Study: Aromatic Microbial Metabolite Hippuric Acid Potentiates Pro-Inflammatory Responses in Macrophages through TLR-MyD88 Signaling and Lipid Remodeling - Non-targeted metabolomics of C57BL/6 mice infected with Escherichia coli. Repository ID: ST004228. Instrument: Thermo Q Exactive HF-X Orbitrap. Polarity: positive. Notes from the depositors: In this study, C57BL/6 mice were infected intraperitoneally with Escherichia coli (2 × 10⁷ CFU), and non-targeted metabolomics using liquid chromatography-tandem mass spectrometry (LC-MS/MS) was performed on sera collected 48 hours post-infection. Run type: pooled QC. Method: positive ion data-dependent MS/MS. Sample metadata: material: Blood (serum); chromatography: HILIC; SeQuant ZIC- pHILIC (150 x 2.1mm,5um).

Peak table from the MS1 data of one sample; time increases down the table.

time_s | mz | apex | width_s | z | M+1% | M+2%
116 | 111.117 | 4.9e5 | 28 | - | - | -
116 | 427.265 | 4.7e5 | 6 | - | - | -
116 | 332.872 | 4.6e5 | 8 | - | - | -
116 | 157.086 | 4.2e5 | 6 | - | - | -
116 | 356.280 | 4.2e5 | 4 | - | - | -
116 | 303.121 | 4.1e5 | 4 | - | - | -
116 | 169.123 | 3.4e5 | 7 | - | - | -
116 | 199.108 | 3.3e5 | 5 | - | - | -
116 | 278.161 | 3.2e5 | 6 | - | - | -
117 | 426.322 | 4.7e6 | 5 | 1 | 27 | -
117 | 535.036 | 2.6e6 | 7 | 1 | 29 | -
117 | 368.280 | 1.1e6 | 6 | - | - | -
117 | 442.354 | 1.1e6 | 9 | - | - | -
117 | 160.097 | 9.3e5 | 6 | - | - | -
117 | 560.336 | 6.6e5 | 9 | - | - | -
117 | 247.022 | 5.2e5 | 3 | - | - | -
117 | 541.371 | 4.1e5 | 7 | - | - | -
117 | 318.192 | 3.9e5 | 8 | - | - | -
117 | 498.805 | 3.5e5 | 10 | - | - | -
117 | 590.323 | 3.0e5 | 11 | - | - | -
117 | 240.181 | 6.2e6 | 5 | 1 | 10 | -
117 | 355.264 | 4.3e6 | 5 | 1 | 29 | -
117 | 512.336 | 2.8e6 | 5 | 1 | 41 | -
117 | 373.275 | 2.2e6 | 5 | 1 | 33 | -
117 | 344.280 | 1.9e6 | 5 | - | - | -
117 | 342.265 | 1.7e6 | 5 | - | - | -
117 | 386.291 | 1.3e6 | 3 | - | - | -
117 | 414.322 | 1.2e6 | 5 | - | - | -
117 | 156.139 | 1.1e6 | 9 | - | - | -
117 | 138.092 | 1.0e6 | 4 | - | - | -
117 | 416.338 | 1.0e6 | 5 | - | - | -
117 | 349.238 | 8.7e5 | 5 | - | - | -
117 | 536.336 | 7.2e5 | 4 | - | - | -
117 | 185.129 | 7.0e5 | 8 | - | - | -
117 | 177.113 | 5.9e5 | 5 | - | - | -
117 | 224.038 | 4.5e5 | 6 | - | - | -
117 | 209.118 | 4.5e5 | 5 | - | - | -
117 | 125.096 | 4.2e5 | 9 | - | - | -
117 | 474.196 | 4.2e5 | 11 | - | - | -
117 | 211.108 | 4.1e5 | 4 | - | - | -
117 | 454.354 | 3.9e5 | 5 | - | - | -
118 | 196.155 | 4.4e6 | 3 | - | - | -
118 | 266.152 | 3.7e6 | 3 | - | - | -
118 | 180.066 | 2.0e6 | 3 | - | - | -
118 | 89.060 | 2.0e6 | 3 | - | - | -
118 | 172.097 | 1.7e6 | 4 | - | - | -
118 | 200.146 | 1.6e6 | 4 | - | - | -
118 | 133.086 | 1.5e6 | 4 | - | - | -
118 | 310.178 | 1.5e6 | 3 | - | - | -
118 | 316.249 | 1.5e6 | 3 | - | - | -
118 | 184.170 | 1.2e6 | 5 | - | - | -
118 | 100.076 | 1.2e6 | 9 | - | - | -
118 | 148.043 | 1.2e6 | 2 | - | - | -
118 | 251.103 | 9.9e5 | 4 | - | - | -
118 | 388.306 | 9.3e5 | 3 | - | - | -
118 | 337.260 | 9.0e5 | 3 | - | - | -
118 | 314.233 | 8.2e5 | 5 | - | - | -
118 | 216.124 | 7.8e5 | 4 | - | - | -
118 | 293.191 | 6.3e5 | 9 | - | - | -
118 | 152.071 | 5.7e5 | 3 | - | - | -
118 | 496.375 | 5.3e5 | 6 | - | - | -
118 | 204.124 | 5.1e5 | 6 | - | - | -
118 | 156.102 | 4.9e5 | 7 | - | - | -
118 | 144.066 | 4.6e5 | 6 | - | - | -
118 | 228.124 | 4.6e5 | 5 | - | - | -
118 | 166.087 | 4.2e5 | 15 | - | - | -
118 | 482.125 | 4.0e5 | 4 | - | - | -
118 | 290.233 | 3.9e5 | 5 | - | - | -
118 | 113.060 | 3.9e5 | 9 | - | - | -
118 | 128.107 | 3.8e5 | 7 | - | - | -
118 | 165.091 | 3.7e5 | 11 | - | - | -
118 | 188.129 | 3.5e5 | 6 | - | - | -
119 | 198.053 | 6.2e6 | 3 | - | - | -
119 | 226.084 | 5.5e6 | 3 | - | - | -
119 | 111.054 | 5.1e6 | 3 | - | - | -
119 | 115.087 | 1.7e6 | 3 | - | - | -
119 | 158.082 | 1.5e6 | 3 | - | - | -
119 | 130.087 | 1.4e6 | 6 | - | - | -
119 | 231.144 | 1.4e6 | 11 | - | - | -
119 | 105.034 | 1.0e6 | 4 | - | - | -
119 | 124.087 | 8.7e5 | 3 | - | - | -
119 | 248.186 | 5.8e5 | 3 | - | - | -
119 | 221.672 | 5.6e5 | 4 | - | - | -
119 | 72.081 | 5.4e5 | 35 | - | - | -
119 | 146.082 | 5.2e5 | 5 | - | - | -
119 | 225.124 | 4.9e5 | 5 | - | - | -
119 | 304.236 | 4.4e5 | 8 | - | - | -
119 | 326.143 | 4.3e5 | 8 | - | - | -
119 | 255.160 | 3.9e5 | 48 | - | - | -
119 | 255.066 | 3.8e5 | 4 | - | - | -
119 | 146.060 | 3.4e5 | 5 | - | - | -
119 | 97.076 | 3.3e5 | 12 | - | - | -
119 | 288.218 | 3.3e5 | 5 | - | - | -
120 | 742.502 | 5.5e6 | 36 | 1 | 45 | 10
120 | 59.061 | 1.7e6 | 26 | - | - | -
120 | 294.862 | 6.8e5 | 15 | 3 | 69 | -
120 | 151.112 | 3.9e5 | 13 | - | - | -
120 | 156.981 | 9.5e5 | 9 | - | - | -
120 | 101.071 | 5.9e5 | 11 | - | - | -
120 | 112.087 | 5.8e5 | 16 | - | - | -
120 | 156.991 | 5.6e5 | 8 | - | - | -
120 | 53.024 | 5.5e5 | 15 | - | - | -
120 | 326.379 | 5.4e5 | 14 | - | - | -
120 | 198.008 | 4.7e5 | 9 | - | - | -
120 | 119.090 | 4.0e5 | 13 | - | - | -
120 | 225.132 | 3.7e5 | 15 | - | - | -
120 | 176.972 | 3.2e5 | 5 | - | - | -
120 | 299.080 | 3.1e5 | 13 | - | - | -
121 | 234.078 | 1.3e6 | 17 | - | - | -
121 | 53.023 | 6.5e5 | 13 | - | - | -
121 | 369.352 | 5.1e5 | 8 | - | - | -
121 | 157.989 | 4.5e5 | 7 | - | - | -
121 | 125.108 | 3.4e5 | 15 | - | - | -
123 | 224.129 | 3.1e6 | 16 | - | - | -
123 | 239.143 | 4.9e5 | 16 | - | - | -
123 | 222.113 | 4.3e5 | 14 | - | - | -
123 | 85.076 | 3.1e5 | 15 | - | - | -
124 | 257.153 | 2.0e6 | 14 | 1 | 13 | -
124 | 122.082 | 5.4e5 | 17 | - | - | -
124 | 90.092 | 5.3e5 | 28 | - | - | -
124 | 115.123 | 3.7e5 | 33 | - | - | -
125 | 212.102 | 4.8e5 | 15 | - | - | -
127 | 102.128 | 2.5e6 | 44 | - | - | -
127 | 253.155 | 5.0e5 | 62 | - | - | -
128 | 366.301 | 7.4e5 | 37 | - | - | -
130 | 141.114 | 5.6e6 | 14 | - | - | -
132 | 390.301 | 3.0e5 | 35 | - | - | -
134 | 343.173 | 3.1e5 | 43 | - | - | -
140 | 123.056 | 4.2e6 | 6 | - | - | -
141 | 496.324 | 5.8e5 | 12 | - | - | -
143 | 496.359 | 3.9e5 | 22 | - | - | -
147 | 520.323 | 3.9e5 | 13 | - | - | -
149 | 55.148 | 2.6e6 | 10 | - | - | -
149 | 496.361 | 5.8e5 | 28 | - | - | -
149 | 520.318 | 4.3e5 | 25 | - | - | -
149 | 520.362 | 4.3e5 | 18 | - | - | -
150 | 324.218 | 5.3e5 | 54 | - | - | -
152 | 174.149 | 3.0e6 | 13 | - | - | -
153 | 114.092 | 4.5e6 | 7 | - | - | -
154 | 221.170 | 4.2e6 | 24 | 2 | 26 | -
155 | 149.024 | 5.0e6 | 48 | - | - | -
156 | 143.082 | 3.1e5 | 22 | - | - | -
157 | 272.186 | 2.6e6 | 21 | 1 | 16 | -
157 | 464.284 | 3.2e5 | 22 | - | - | -
157 | 498.289 | 7.1e5 | 35 | 1 | 31 | -
157 | 96.081 | 6.9e5 | 167 | - | - | -
157 | 496.361 | 6.8e5 | 12 | - | - | -
157 | 520.363 | 4.9e5 | 14 | - | - | -
157 | 441.333 | 4.4e5 | 22 | - | - | -
158 | 242.176 | 3.0e5 | 22 | - | - | -
159 | 135.102 | 4.6e6 | 15 | - | - | -
160 | 246.207 | 5.8e6 | 26 | 1 | 13 | -
161 | 139.123 | 6.3e6 | 3 | - | - | -
161 | 113.108 | 5.7e6 | 16 | - | - | -
161 | 114.092 | 4.6e6 | 20 | - | - | -
161 | 194.082 | 3.8e6 | 16 | - | - | -
161 | 169.127 | 4.6e5 | 27 | - | - | -
162 | 196.155 | 2.5e6 | 22 | - | - | -
162 | 196.127 | 7.5e5 | 108 | - | - | -
163 | 98.097 | 5.3e5 | 31 | - | - | -
163 | 166.144 | 9.9e5 | 31 | - | - | -
163 | 195.085 | 5.1e5 | 14 | - | - | -
164 | 239.140 | 4.7e6 | 79 | 1 | 15 | -
164 | 57.815 | 2.8e6 | 40 | - | - | -
164 | 186.086 | 2.4e6 | 9 | - | - | -
164 | 533.327 | 1.8e6 | 33 | 1 | 29 | -
164 | 462.268 | 1.1e6 | 35 | 1 | 30 | -
164 | 482.362 | 1.0e6 | 15 | - | - | -
164 | 133.086 | 6.5e5 | 32 | - | - | -
164 | 427.362 | 3.9e5 | 15 | - | - | -
164 | 276.196 | 3.6e5 | 27 | - | - | -
164 | 114.111 | 3.5e5 | 45 | - | - | -
165 | 104.107 | 5.7e6 | 21 | - | - | -
165 | 55.148 | 4.6e6 | 24 | - | - | -
165 | 526.294 | 2.5e6 | 27 | 1 | 31 | -
165 | 124.084 | 1.6e6 | 27 | - | - | -
165 | 480.279 | 1.5e6 | 41 | 1 | 36 | -
165 | 55.259 | 1.2e6 | 21 | - | - | -
165 | 124.085 | 1.1e6 | 34 | - | - | -
165 | 130.084 | 1.0e6 | 37 | - | - | -
165 | 370.296 | 9.3e5 | 15 | - | - | -
165 | 136.112 | 9.2e5 | 8 | - | - | -
165 | 58.039 | 9.0e5 | 21 | - | - | -
165 | 89.060 | 8.8e5 | 149 | - | - | -
165 | 248.223 | 8.4e5 | 18 | - | - | -
165 | 55.260 | 7.8e5 | 27 | - | - | -
165 | 57.926 | 7.7e5 | 29 | - | - | -
165 | 86.097 | 7.4e5 | 42 | - | - | -
165 | 516.300 | 6.4e5 | 27 | - | - | -
165 | 58.039 | 6.0e5 | 27 | - | - | -
165 | 60.481 | 5.5e5 | 21 | - | - | -
165 | 508.377 | 5.4e5 | 16 | - | - | -
165 | 57.927 | 5.3e5 | 31 | - | - | -
165 | 300.203 | 4.2e5 | 5 | - | - | -
165 | 63.148 | 4.2e5 | 20 | - | - | -
165 | 180.160 | 4.0e5 | 18 | - | - | -
165 | 368.280 | 4.0e5 | 12 | - | - | -
165 | 130.587 | 3.8e5 | 21 | - | - | -
165 | 60.482 | 3.6e5 | 25 | - | - | -
165 | 58.374 | 3.5e5 | 20 | - | - | -
166 | 57.815 | 3.0e6 | 15 | - | - | -
166 | 510.357 | 2.7e6 | 19 | - | - | -
166 | 478.294 | 2.2e6 | 27 | - | - | -
166 | 240.181 | 2.2e6 | 25 | - | - | -
166 | 502.294 | 2.0e6 | 21 | 1 | 34 | -
166 | 50.544 | 1.7e6 | 4 | - | - | -
166 | 570.346 | 9.5e5 | 19 | - | - | -
166 | 122.097 | 8.0e5 | 13 | - | - | -
166 | 124.087 | 5.0e5 | 34 | - | - | -
166 | 401.346 | 4.5e5 | 11 | - | - | -
166 | 158.118 | 4.4e5 | 14 | - | - | -
166 | 217.192 | 3.7e5 | 31 | - | - | -
166 | 313.176 | 3.4e5 | 26 | - | - | -
166 | 571.361 | 3.4e5 | 6 | - | - | -
166 | 130.334 | 3.2e5 | 25 | - | - | -
167 | 55.148 | 4.2e6 | 15 | - | - | -
167 | 494.325 | 3.8e6 | 31 | 1 | 26 | 33
167 | 73.065 | 1.2e6 | 52 | - | - | -
167 | 115.087 | 7.8e5 | 10 | - | - | -
167 | 130.085 | 7.3e5 | 40 | - | - | -
167 | 64.016 | 6.7e5 | 6 | - | - | -
168 | 139.123 | 6.2e6 | 16 | - | - | -
168 | 180.066 | 3.5e6 | 4 | - | - | -
168 | 212.150 | 2.1e6 | 68 | - | - | -
168 | 105.034 | 2.1e6 | 4 | - | - | -
168 | 83.061 | 1.7e6 | 44 | - | - | -
168 | 310.178 | 1.4e6 | 5 | - | - | -
168 | 167.107 | 1.2e6 | 4 | - | - | -
168 | 124.097 | 1.0e6 | 16 | - | - | -
168 | 508.341 | 7.5e5 | 19 | - | - | -
168 | 344.280 | 6.9e5 | 7 | - | - | -
168 | 342.265 | 5.5e5 | 8 | - | - | -
168 | 344.229 | 5.3e5 | 34 | - | - | -
168 | 416.338 | 5.1e5 | 6 | - | - | -
168 | 414.322 | 4.9e5 | 6 | - | - | -
168 | 124.334 | 4.3e5 | 21 | - | - | -
168 | 107.071 | 4.2e5 | 18 | - | - | -
168 | 228.124 | 4.1e5 | 7 | - | - | -
168 | 343.296 | 4.0e5 | 17 | - | - | -
168 | 442.354 | 3.2e5 | 20 | - | - | -
168 | 251.103 | 5.7e6 | 4 | 1 | 10 | -
168 | 300.199 | 3.8e6 | 4 | - | - | -
168 | 373.274 | 3.7e6 | 4 | 1 | 24 | -
168 | 522.348 | 3.5e6 | 33 | - | - | -
168 | 150.059 | 3.2e6 | 4 | - | - | -
168 | 84.081 | 3.1e6 | 4 | - | - | -
168 | 251.049 | 2.6e6 | 4 | - | - | -
168 | 190.050 | 2.4e6 | 4 | - | - | -
168 | 302.215 | 2.1e6 | 4 | - | - | -
168 | 314.233 | 1.6e6 | 4 | - | - | -
168 | 158.154 | 1.5e6 | 17 | - | - | -
168 | 316.249 | 1.4e6 | 4 | - | - | -
168 | 468.310 | 1.4e6 | 17 | 1 | 22 | -
168 | 124.086 | 1.4e6 | 5 | - | - | -
168 | 512.336 | 1.3e6 | 5 | - | - | -
168 | 402.213 | 1.3e6 | 4 | - | - | -
168 | 196.064 | 1.3e6 | 3 | - | - | -
168 | 146.082 | 1.3e6 | 4 | - | - | -
168 | 454.353 | 1.1e6 | 4 | - | - | -
168 | 85.065 | 1.0e6 | 5 | - | - | -
168 | 50.795 | 9.9e5 | 4 | - | - | -
168 | 201.345 | 9.8e5 | 4 | - | - | -
168 | 388.306 | 8.7e5 | 4 | - | - | -
168 | 124.053 | 8.6e5 | 3 | - | - | -
168 | 118.065 | 8.5e5 | 5 | - | - | -
168 | 229.155 | 7.1e5 | 5 | - | - | -
168 | 479.297 | 6.0e5 | 16 | - | - | -
168 | 128.107 | 5.9e5 | 6 | - | - | -
168 | 538.034 | 5.7e5 | 5 | - | - | -
168 | 391.285 | 5.7e5 | 6 | - | - | -
168 | 94.065 | 5.6e5 | 5 | - | - | -
168 | 161.093 | 5.5e5 | 4 | - | - | -
168 | 160.097 | 5.3e5 | 6 | - | - | -
168 | 223.170 | 3.9e5 | 13 | - | - | -
168 | 80.050 | 3.6e5 | 9 | - | - | -
168 | 248.186 | 3.5e5 | 13 | - | - | -
168 | 496.252 | 3.0e5 | 29 | - | - | -
169 | 231.073 | 4.9e6 | 4 | - | - | -
169 | 188.092 | 3.2e6 | 4 | - | - | -
169 | 203.178 | 3.1e6 | 4 | - | - | -
169 | 188.071 | 2.4e6 | 4 | - | - | -
169 | 188.067 | 2.2e6 | 4 | - | - | -
169 | 130.087 | 1.8e6 | 9 | - | - | -
169 | 201.103 | 1.7e6 | 3 | - | - | -
169 | 86.060 | 1.6e6 | 4 | - | - | -
169 | 172.097 | 1.6e6 | 4 | - | - | -
169 | 159.092 | 1.5e6 | 4 | - | - | -
169 | 467.325 | 1.5e6 | 3 | - | - | -
169 | 152.071 | 1.4e6 | 4 | - | - | -
169 | 156.041 | 1.4e6 | 4 | - | - | -
169 | 386.291 | 1.1e6 | 4 | - | - | -
169 | 229.098 | 9.6e5 | 2 | - | - | -
169 | 108.045 | 8.7e5 | 3 | - | - | -
169 | 50.796 | 8.3e5 | 5 | - | - | -
169 | 184.170 | 8.2e5 | 5 | - | - | -
169 | 384.275 | 7.7e5 | 3 | - | - | -
169 | 146.060 | 7.3e5 | 5 | - | - | -
169 | 214.108 | 7.0e5 | 4 | - | - | -
169 | 174.055 | 6.7e5 | 3 | - | - | -
169 | 480.309 | 6.6e5 | 15 | - | - | -
169 | 146.118 | 6.1e5 | 8 | - | - | -
169 | 233.150 | 5.9e5 | 3 | - | - | -
169 | 66.537 | 5.8e5 | 4 | - | - | -
169 | 107.086 | 5.7e5 | 9 | - | - | -
169 | 482.125 | 5.6e5 | 6 | - | - | -
169 | 284.207 | 5.4e5 | 26 | - | - | -
169 | 154.087 | 5.4e5 | 4 | - | - | -
169 | 175.087 | 5.4e5 | 12 | - | - | -
169 | 298.097 | 5.1e5 | 3 | - | - | -
169 | 478.328 | 5.1e5 | 9 | - | - | -
169 | 195.117 | 4.9e5 | 4 | - | - | -
169 | 81.070 | 4.7e5 | 4 | - | - | -
169 | 170.118 | 4.4e5 | 5 | - | - | -
169 | 66.537 | 4.2e5 | 4 | - | - | -
169 | 185.118 | 3.5e5 | 5 | - | - | -
169 | 154.062 | 3.1e5 | 9 | - | - | -
169 | 142.123 | 3.1e5 | 21 | - | - | -
170 | 292.166 | 5.8e6 | 3 | 1 | 23 | -
170 | 144.066 | 4.8e6 | 4 | - | - | -
170 | 274.184 | 3.1e6 | 4 | 1 | 21 | 17
170 | 177.066 | 2.8e6 | 4 | 1 | 11 | -
170 | 231.135 | 2.8e6 | 4 | - | - | -
170 | 147.077 | 2.6e6 | 4 | - | - | -
170 | 288.218 | 2.4e6 | 4 | 1 | 16 | -
170 | 209.118 | 2.3e6 | 4 | - | - | -
170 | 462.198 | 2.2e6 | 4 | 1 | 23 | -
170 | 248.071 | 2.1e6 | 4 | - | - | -
170 | 231.044 | 1.6e6 | 3 | - | - | -
170 | 243.108 | 1.6e6 | 4 | - | - | -
170 | 251.128 | 1.6e6 | 4 | - | - | -
170 | 151.087 | 1.5e6 | 3 | - | - | -
170 | 234.134 | 1.5e6 | 45 | - | - | -
170 | 130.066 | 1.5e6 | 4 | - | - | -
170 | 203.019 | 1.4e6 | 6 | - | - | -
170 | 204.124 | 1.3e6 | 7 | - | - | -
170 | 201.348 | 1.2e6 | 5 | - | - | -
170 | 168.066 | 1.1e6 | 4 | - | - | -
170 | 189.124 | 9.9e5 | 3 | - | - | -
170 | 130.050 | 9.3e5 | 6 | - | - | -
170 | 190.087 | 8.6e5 | 4 | - | - | -
170 | 155.054 | 7.7e5 | 3 | - | - | -
170 | 360.275 | 6.6e5 | 4 | - | - | -
170 | 106.065 | 6.5e5 | 4 | - | - | -
170 | 539.042 | 5.9e5 | 4 | - | - | -
170 | 209.102 | 5.7e5 | 4 | - | - | -
170 | 277.119 | 5.7e5 | 3 | - | - | -
170 | 168.075 | 5.6e5 | 3 | - | - | -
170 | 274.202 | 5.2e5 | 6 | - | - | -
170 | 704.580 | 5.0e5 | 25 | - | - | -
170 | 249.185 | 4.9e5 | 6 | - | - | -
170 | 538.388 | 4.5e5 | 14 | - | - | -
170 | 188.129 | 4.2e5 | 4 | - | - | -
170 | 276.131 | 3.8e5 | 4 | - | - | -
170 | 210.197 | 3.5e5 | 120 | - | - | -
170 | 156.102 | 3.2e5 | 9 | - | - | -
170 | 240.153 | 3.0e5 | 18 | - | - | -
170 | 124.040 | 4.2e6 | 4 | - | - | -
170 | 243.098 | 1.5e6 | 4 | - | - | -
170 | 232.119 | 1.1e6 | 6 | - | - | -
170 | 177.087 | 1.0e6 | 4 | - | - | -
170 | 548.203 | 6.9e5 | 4 | - | - | -
170 | 288.166 | 6.8e5 | 3 | - | - | -
170 | 358.259 | 6.5e5 | 4 | - | - | -
170 | 269.139 | 5.8e5 | 5 | - | - | -
170 | 286.202 | 5.2e5 | 4 | - | - | -
170 | 207.175 | 4.7e5 | 7 | - | - | -
170 | 125.096 | 3.6e5 | 7 | - | - | -
170 | 193.134 | 3.2e5 | 140 | - | - | -
170 | 225.124 | 3.0e5 | 9 | - | - | -
171 | 125.071 | 2.0e6 | 5 | - | - | -
171 | 304.133 | 1.6e6 | 5 | - | - | -
171 | 530.294 | 1.2e6 | 6 | - | - | -
171 | 202.159 | 9.9e5 | 5 | - | - | -
171 | 263.103 | 7.3e5 | 5 | - | - | -
171 | 496.360 | 7.0e5 | 14 | - | - | -
171 | 226.144 | 6.8e5 | 4 | - | - | -
171 | 246.188 | 5.8e5 | 9 | - | - | -
171 | 153.070 | 4.6e5 | 7 | - | - | -
171 | 279.134 | 3.9e5 | 11 | - | - | -
171 | 261.145 | 3.5e5 | 4 | - | - | -
171 | 330.228 | 3.3e5 | 8 | - | - | -
171 | 271.075 | 3.1e5 | 3 | - | - | -
172 | 169.061 | 4.3e6 | 6 | 1 | 7 | -
172 | 116.071 | 2.1e6 | 6 | - | - | -
172 | 154.098 | 1.9e6 | 5 | - | - | -
172 | 184.074 | 1.4e6 | 18 | - | - | -
172 | 276.108 | 4.5e5 | 3 | - | - | -
172 | 101.071 | 4.2e5 | 47 | - | - | -
172 | 120.045 | 3.9e5 | 4 | - | - | -
172 | 237.185 | 3.8e5 | 4 | - | - | -
172 | 140.071 | 3.6e5 | 4 | - | - | -
173 | 118.087 | 5.9e6 | 7 | - | - | -
173 | 158.082 | 1.4e6 | 7 | - | - | -
173 | 332.244 | 5.3e5 | 7 | - | - | -
173 | 543.039 | 4.7e5 | 11 | - | - | -
173 | 167.074 | 3.6e5 | 6 | - | - | -
173 | 98.060 | 3.5e5 | 7 | - | - | -
173 | 298.115 | 3.4e5 | 8 | - | - | -
174 | 366.168 | 5.3e5 | 8 | - | - | -
174 | 214.971 | 3.7e5 | 14 | - | - | -
